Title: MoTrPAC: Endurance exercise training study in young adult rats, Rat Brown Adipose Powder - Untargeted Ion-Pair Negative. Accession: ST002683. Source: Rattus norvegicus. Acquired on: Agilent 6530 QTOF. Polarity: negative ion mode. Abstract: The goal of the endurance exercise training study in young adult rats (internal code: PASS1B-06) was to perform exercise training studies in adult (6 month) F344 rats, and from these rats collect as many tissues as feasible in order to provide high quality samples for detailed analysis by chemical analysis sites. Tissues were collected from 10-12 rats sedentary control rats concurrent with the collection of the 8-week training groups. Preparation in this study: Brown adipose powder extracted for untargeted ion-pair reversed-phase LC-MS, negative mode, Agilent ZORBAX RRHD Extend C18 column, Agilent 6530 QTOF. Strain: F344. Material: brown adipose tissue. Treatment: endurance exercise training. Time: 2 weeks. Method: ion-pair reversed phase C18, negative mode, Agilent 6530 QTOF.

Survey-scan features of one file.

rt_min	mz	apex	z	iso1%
9.75	487.973	7.4e3	-	-
9.75	424.978	4.3e3	-	-
9.75	806.997	3.4e3	-	-
9.75	509.954	3.3e3	-	-
9.76	59.015	6.8e3	-	-
9.76	137.038	4.8e3	-	-
9.78	1146.069	4.3e3	1	47
9.78	849.026	3.9e3	-	-
9.78	928.058	3.0e3	1	39
9.78	1185.089	3.0e3	1	35
9.78	457.015	2.7e3	-	-
9.78	1168.053	2.2e3	-	-
9.80	369.277	4.5e3	1	28
9.80	379.071	2.2e3	-	-
9.81	1079.932	3.9e3	-	-
9.81	539.985	2.7e3	-	-
9.83	1057.952	6.9e3	-	-
9.83	670.049	4.4e3	1	27
9.83	692.030	3.2e3	-	-
9.83	216.910	3.2e3	-	-
9.85	1001.985	4.3e3	1	37
9.86	904.016	8.7e3	1	29
9.86	800.034	3.0e3	-	-
9.88	696.144	8.9e3	1	29
9.88	806.049	8.7e3	1	23
9.88	760.071	3.4e3	1	37
9.88	1011.182	2.7e3	1	42
9.88	925.999	2.3e3	-	-
9.90	771.078	9.5e3	1	25
9.90	662.102	8.7e3	1	33
9.90	765.064	4.5e3	-	-
9.90	1189.115	4.3e3	-	-
9.90	1004.114	4.1e3	1	28
9.90	725.098	3.9e3	1	43
9.90	768.103	3.0e3	-	-
9.90	749.096	2.9e3	1	31
9.90	1026.096	2.7e3	-	-
9.90	424.125	2.3e3	-	-
9.91	523.990	9.9e3	1	23
9.91	338.989	5.6e3	-	-
